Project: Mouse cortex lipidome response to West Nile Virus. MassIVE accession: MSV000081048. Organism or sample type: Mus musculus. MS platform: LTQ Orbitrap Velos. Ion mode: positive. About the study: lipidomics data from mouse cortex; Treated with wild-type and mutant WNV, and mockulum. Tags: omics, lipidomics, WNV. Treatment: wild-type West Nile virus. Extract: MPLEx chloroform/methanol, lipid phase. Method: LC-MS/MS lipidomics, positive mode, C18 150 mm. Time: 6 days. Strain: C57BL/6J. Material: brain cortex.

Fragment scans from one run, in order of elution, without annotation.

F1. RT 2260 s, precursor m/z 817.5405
vs (> 70 %)	457.2846,481.2388
s (30–70 %)	676.6011,719.5431,730.4945,757.5270,799.7118
m (10–30 %)	184.0845,508.4776,524.2091,551.4371,599.5887,603.6373,643.5755,672.5656,693.4877,715.3848,735.6162,738.2855,758.4348,759.0809,763.7242,774.5391,798.8853
w (≤ 10 %)	349.4274,439.2594,736.2538,776.0306

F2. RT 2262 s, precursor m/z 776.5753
vs (> 70 %)	758.5472
m (10–30 %)	635.6465
w (≤ 10 %)	184.1352,186.8677,254.8968,355.3429,394.9806,444.4261,453.1946,484.2225,519.0601,521.1505,524.4142,604.6019,615.2775,616.3152,645.5137,678.6537,689.5652,696.5435,730.5975,734.3519,744.3479,755.5381,759.3086

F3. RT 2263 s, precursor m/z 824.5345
vs (> 70 %)	184.0727
m (10–30 %)	294.3144
w (≤ 10 %)	95.0856,99.9062,105.0699,119.0852,129.0713,131.0851,140.0723,183.1565,184.8219,185.0763,186.0780,217.2039,341.3022,366.2408,384.2485,385.4240,386.1676,387.1709,388.1706,605.3362,606.3383,639.4896,641.5048,665.5198,675.1540,749.7702

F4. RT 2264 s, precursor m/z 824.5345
vs (> 70 %)	806.5695
s (30–70 %)	748.5317
m (10–30 %)	605.4138,606.3618,665.6169,683.5452,765.5522,788.6864
w (≤ 10 %)	184.0212,307.2159,341.2762,366.2660,386.1572,387.2436,388.2361,392.3215,397.3749,433.3600,556.4312,568.1801,625.6516,639.5564,701.6477,726.6011,737.3710,763.5378,766.6248,781.5000

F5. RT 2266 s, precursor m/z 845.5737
vs (> 70 %)	219.1736
s (30–70 %)	163.1113
m (10–30 %)	364.1856,470.2273
w (≤ 10 %)	184.0728,346.1744,452.2169,526.2936,662.4813

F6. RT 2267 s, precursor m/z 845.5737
vs (> 70 %)	688.3909
m (10–30 %)	526.2513,632.3728
w (≤ 10 %)	219.1009,470.3181,576.3235,689.0925,744.4037,786.6031,827.6543,845.5677

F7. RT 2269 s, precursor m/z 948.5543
vs (> 70 %)	510.2056
s (30–70 %)	509.2026,511.2079,861.4271
m (10–30 %)	164.9295,531.1838,532.1883,550.1945
w (≤ 10 %)	198.9741,211.7974,220.9574,243.2202,272.7196,329.1991,374.2073,393.3694,397.3975,469.6583,475.1361,525.4067,533.1857,549.1925,577.8596,738.1506,759.3687,860.4284,863.8339

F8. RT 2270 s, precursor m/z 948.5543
vs (> 70 %)	861.4878
s (30–70 %)	860.4928
m (10–30 %)	619.3088,859.6426,862.6097
w (≤ 10 %)	492.2262,509.2316,510.2384,532.4504,618.2938,620.3466,622.3871,681.7179,687.3896,736.5281,783.1207,855.5887,863.4603,886.5540,917.5424,926.3955,931.1104

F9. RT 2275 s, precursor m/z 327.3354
vs (> 70 %)	98.9840
m (10–30 %)	174.9917,233.0350
w (≤ 10 %)	95.0856,123.1165,128.0841,153.0697,164.9202,169.0671,215.0701,228.0968,232.0045,247.2388,251.0471,266.9883

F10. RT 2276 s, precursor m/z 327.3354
vs (> 70 %)	250.9912
m (10–30 %)	175.0651,281.3494,309.2707
w (≤ 10 %)	99.0420,133.1576,137.0410,185.0285,215.1283,249.2969,253.2394,267.1055,269.1681,282.2968,291.2762

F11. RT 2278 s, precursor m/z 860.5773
vs (> 70 %)	860.5789
s (30–70 %)	675.5254,817.5364
m (10–30 %)	509.2473,510.2825,773.5347,801.5366,842.4993
w (≤ 10 %)	257.9319,511.4513,534.6998,549.3269,586.1476,653.6000,654.4432,705.7053,716.3970,719.5004,737.5443,745.6279,760.6068,761.5708,762.5341,772.5592,802.4952,818.1626,824.4292,843.3561

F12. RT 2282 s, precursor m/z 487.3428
vs (> 70 %)	469.3025,470.3271
s (30–70 %)	348.3978
m (10–30 %)	404.2402,471.2966
w (≤ 10 %)	170.0326,190.9543,206.0118,208.0973,349.3560,386.2257,405.2988,431.1943,434.3942
